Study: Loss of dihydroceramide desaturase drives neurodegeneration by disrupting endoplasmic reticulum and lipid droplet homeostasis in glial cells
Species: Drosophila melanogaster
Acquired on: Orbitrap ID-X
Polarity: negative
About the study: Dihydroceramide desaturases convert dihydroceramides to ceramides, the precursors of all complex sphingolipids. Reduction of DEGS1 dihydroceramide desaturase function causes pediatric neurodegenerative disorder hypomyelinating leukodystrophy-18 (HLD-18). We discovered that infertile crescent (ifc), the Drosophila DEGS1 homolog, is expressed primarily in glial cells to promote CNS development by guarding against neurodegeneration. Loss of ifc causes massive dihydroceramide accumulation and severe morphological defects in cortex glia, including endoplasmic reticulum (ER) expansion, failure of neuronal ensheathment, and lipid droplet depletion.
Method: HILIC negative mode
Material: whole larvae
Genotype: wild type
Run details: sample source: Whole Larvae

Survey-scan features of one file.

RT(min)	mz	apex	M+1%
3.49	225.025	1.8e4	-
3.49	196.065	1.8e4	-
3.50	130.087	4.6e4	-
3.50	157.027	1.7e4	-
3.50	92.928	5.2e4	-
3.51	113.036	3.5e4	-
3.54	279.039	2.0e5	-
3.54	142.999	6.1e4	-
3.54	98.967	5.8e4	-
3.54	281.036	5.1e4	-
3.55	97.041	5.1e4	-
3.55	138.031	3.8e4	-
3.55	196.065	1.9e4	-
3.55	110.940	1.7e4	-
3.55	141.031	1.7e4	-
3.57	96.970	1.6e5	-
3.57	92.928	5.9e4	-
3.58	142.999	7.1e4	-
3.58	88.040	3.9e4	-
3.59	134.074	1.3e4	-
3.60	70.946	2.0e4	-
3.60	72.943	1.6e4	-
3.61	178.051	1.3e5	-
3.61	134.895	7.2e4	-
3.62	91.030	2.3e4	-
3.63	199.038	6.8e4	-
3.63	201.035	2.2e4	-
3.64	99.009	7.2e4	-
3.64	196.065	1.8e4	-
3.64	142.973	1.2e4	-
3.64	140.976	1.2e4	-
3.65	134.074	2.7e4	-
3.66	441.117	2.1e4	-
3.66	141.031	1.8e4	-
3.66	168.041	1.3e4	-
3.67	98.967	8.6e4	-
3.67	131.091	3.1e4	-
3.67	96.977	1.6e4	-
3.68	208.986	1.5e5	7
3.68	142.999	8.7e4	-
3.68	87.009	2.7e4	-
3.68	157.052	2.6e4	-
3.68	198.954	2.3e4	-
3.68	196.065	1.8e4	-
3.69	141.021	3.9e4	-
3.69	99.020	3.4e4	-
3.69	156.041	3.1e4	-
3.69	305.018	1.6e4	-
3.69	441.118	1.6e4	-
3.70	92.025	2.3e4	-
3.71	129.019	1.0e5	7
3.71	134.061	1.8e4	-
3.72	113.036	3.5e4	-
3.72	178.064	1.8e4	-
3.72	202.087	1.3e4	-
3.73	142.999	8.7e4	7
3.73	99.009	7.1e4	-
3.73	226.013	4.5e4	10
3.73	210.983	4.3e4	-
3.73	111.009	3.3e4	-
3.73	267.064	3.3e4	-
3.73	157.052	2.5e4	-
3.73	91.030	2.3e4	-
3.73	108.020	1.4e4	-
3.73	267.061	1.4e4	-
3.74	98.967	1.0e5	-
3.74	76.970	4.6e4	-
3.75	166.064	3.6e4	-
3.75	87.009	2.8e4	-
3.75	863.987	1.9e4	147
3.75	865.655	1.6e4	-
3.75	228.010	1.6e4	-
3.75	851.995	1.2e4	67
3.76	142.999	7.3e4	-
3.76	267.082	4.9e4	-
3.76	506.166	4.5e4	29
3.76	202.071	3.8e4	-
3.76	267.080	3.7e4	-
3.76	90.010	3.1e4	-
3.76	304.053	1.4e5	-
3.76	135.031	1.3e5	7
3.76	535.154	2.6e4	22
3.77	571.131	1.7e5	22
3.77	202.072	3.6e4	-
3.77	840.003	2.1e4	110
3.77	774.249	1.8e4	19
3.77	276.059	1.5e4	-
3.77	852.329	1.5e4	95
3.78	864.988	3.3e4	-
3.78	173.489	2.4e4	-
3.79	135.031	1.2e5	-
3.79	269.078	5.9e4	16
3.79	134.074	5.6e4	-
3.79	92.025	2.7e4	-
3.79	865.322	2.2e4	-
3.79	91.030	2.1e4	-
3.79	574.133	1.3e4	-
3.80	506.167	5.0e4	-
3.80	88.040	4.2e4	-
3.80	178.064	2.4e4	-
